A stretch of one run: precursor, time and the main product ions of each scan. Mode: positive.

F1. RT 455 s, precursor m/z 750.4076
709.3817 100
710.3862 54
711.3824 57
712.3861 20

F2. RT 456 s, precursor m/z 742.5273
194.9827 24
255.2164 24
283.2500 100
284.2551 21
311.2826 30
312.2840 17
313.2823 5
340.3110 33
341.3161 10
368.3448 21
369.3512 4
380.3069 11
551.5106 5
575.4609 8
576.4683 5
618.5400 10
739.4434 6
742.5286 55

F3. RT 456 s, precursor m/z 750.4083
709.3830 100
710.3856 50
711.3832 50
712.3866 21

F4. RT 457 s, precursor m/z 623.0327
289.9328 6
331.9438 13
351.9519 10
352.9348 4
353.9459 5
373.9572 5
393.9630 21
413.9727 16
415.9655 12
455.9841 17
457.9809 7
475.9903 20
477.9846 36
540.0040 100
541.0096 11
558.0156 36
623.0313 99

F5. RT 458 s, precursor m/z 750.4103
709.3826 100
710.3859 51
711.3829 49
712.3856 21

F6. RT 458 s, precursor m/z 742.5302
194.9830 68
255.2179 23
256.2217 8
283.2493 100
284.2551 22
309.2703 11
311.2851 16
312.2839 23
313.2871 8
340.3139 33
341.3156 8
368.3448 14
380.3067 10
551.5042 16
575.4650 20
618.5385 7
739.4467 12
742.5297 60

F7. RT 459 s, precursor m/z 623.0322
269.9242 5
289.9312 6
291.9263 4
331.9442 12
351.9514 9
353.9463 5
393.9654 20
413.9714 14
415.9659 12
455.9834 19
457.9785 7
475.9887 22
477.9846 37
478.9846 4
540.0044 100
541.0062 9
558.0156 33
623.0316 96

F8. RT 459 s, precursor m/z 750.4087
709.3817 100
710.3843 60
711.3832 55
712.3867 18

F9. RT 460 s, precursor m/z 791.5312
171.0416 4
194.9846 8
226.9309 4
509.2689 14
510.2599 4
537.2999 11
538.2974 3
563.4620 11
564.4662 3
589.4664 4
615.4946 9
616.4960 6
788.5027 3
791.5294 100

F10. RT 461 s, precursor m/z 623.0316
269.9228 4
289.9306 7
291.9254 4
331.9449 10
333.9409 5
351.9522 8
353.9451 5
393.9635 21
413.9726 16
415.9659 13
455.9826 20
457.9778 6
475.9896 19
477.9843 41
540.0038 100
541.0052 10
558.0164 28
623.0320 94

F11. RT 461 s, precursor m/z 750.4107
283.2526 5
709.3815 100
710.3854 47
711.3813 54
712.3834 21

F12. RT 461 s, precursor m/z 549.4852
95.0560 40
109.0719 24
121.0741 37
129.0314 26
135.0906 25
158.9429 17
191.1607 34
229.1364 29
283.2135 100
284.2173 39
311.2463 74
312.2471 28
528.4741 24
546.4850 36
547.2521 18
547.3688 17
547.4819 24
549.4788 17

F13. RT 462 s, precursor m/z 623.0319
289.9304 7
329.9475 4
331.9428 10
351.9499 8
353.9464 5
373.9542 5
393.9629 19
413.9697 14
415.9664 15
455.9834 19
457.9774 5
475.9906 21
477.9845 40
478.9841 4
540.0040 100
541.0054 8
558.0154 33
623.0317 98

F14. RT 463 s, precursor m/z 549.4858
83.0535 17
97.0718 21
107.0565 17
109.0728 21
121.0740 32
123.0892 17
135.0899 36
149.1060 18
191.1594 43
209.1703 20
211.1258 22
229.1364 17
283.2156 100
284.2169 35
311.2472 76
312.2531 21
546.4827 17
547.2200 23

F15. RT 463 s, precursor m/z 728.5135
194.9805 6
283.2502 9
370.3250 10
563.4626 7
589.4766 29
590.4833 10
648.5547 100
649.5571 50
650.5598 6
685.4356 10
686.4375 5

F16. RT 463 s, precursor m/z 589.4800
558.0083 5
587.4855 5
587.5483 100
589.4807 59

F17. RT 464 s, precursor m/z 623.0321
269.9218 5
287.9363 4
289.9309 7
290.9168 5
331.9436 13
351.9496 7
353.9471 5
393.9636 20
413.9707 16
415.9650 12
455.9828 16
457.9795 6
475.9897 21
477.9863 39
540.0038 100
541.0067 9
558.0157 33
623.0320 90

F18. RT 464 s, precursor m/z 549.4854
83.0515 9
107.0564 15
109.0718 29
111.0878 11
129.0275 11
135.0910 26
136.0962 9
149.1103 9
184.8663 12
191.1591 19
211.1270 14
229.1366 12
270.2314 12
283.2126 100
284.2204 19
311.2440 32
312.2509 15
546.4883 23

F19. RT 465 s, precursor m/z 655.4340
255.1219 4
445.2661 23
446.2719 8
460.2892 89
461.2944 35
462.2971 6
589.4783 28
590.4824 10
655.4348 100

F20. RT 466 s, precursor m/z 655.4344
255.1202 4
417.2346 4
445.2661 37
446.2693 9
460.2910 91
461.2948 35
462.2936 4
589.4778 22
590.4834 13
655.4341 100

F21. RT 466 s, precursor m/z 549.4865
79.0206 13
81.0381 24
83.0522 21
95.0538 14
109.0748 24
129.0291 22
135.0908 24
183.1291 20
191.1589 22
211.1249 16
229.1408 19
270.2274 17
283.2148 100
284.2186 24
311.2454 65
546.4879 23
547.3901 16
547.4982 16

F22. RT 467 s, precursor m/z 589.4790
123.0122 5
558.0212 5
587.5475 100
589.4792 36

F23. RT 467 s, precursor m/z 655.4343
445.2688 21
446.2718 9
460.2897 99
461.2931 22
589.4783 38
590.4851 17
655.4324 100

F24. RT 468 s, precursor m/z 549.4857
95.0543 25
107.0570 21
121.0718 45
129.0284 44
135.0918 31
149.1122 28
184.8689 26
191.1580 38
192.1650 21
209.1736 29
229.1365 52
283.2135 100
284.2240 34
296.3224 21
298.3365 22
311.2446 27
546.4789 22
547.3476 21

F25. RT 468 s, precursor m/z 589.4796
587.5460 100
589.4798 46

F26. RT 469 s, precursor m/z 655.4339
228.1367 5
311.2833 6
443.2903 6
445.2653 25
446.2679 6
460.2897 100
461.2917 33
589.4790 24
590.4869 12
655.4317 98

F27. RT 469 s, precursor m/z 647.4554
147.0949 7
158.9465 4
189.1414 4
291.1035 11
347.1688 13
348.1696 6
385.2167 3
441.2826 20
442.2935 6
578.4774 3
585.4981 4
589.4828 7
590.4933 4
608.4246 8
609.4241 4
644.5557 3
647.4604 100

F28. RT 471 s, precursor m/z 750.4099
709.3820 100
710.3849 52
711.3807 54
712.3846 22

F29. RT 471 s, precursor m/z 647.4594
90.9455 3
147.0924 10
148.0965 2
158.9425 4
189.1445 4
291.1031 10
347.1692 20
348.1785 4
385.2227 4
403.2344 6
441.2873 23
442.2905 12
577.4808 3
578.4865 3
591.3906 4
608.4248 9
647.4590 100

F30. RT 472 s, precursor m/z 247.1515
83.0291 4
107.0307 11
124.0603 100
125.0626 5
148.0627 21
165.0903 13

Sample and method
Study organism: Skin microbe isolates
Mass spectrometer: impact HD
Run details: medium: TSB; extract: SPE HLB, 100% MeOH elution; material: culture extract of skin isolate; setting: human skin isolate
Study: Human Skin Microbiome Isolates
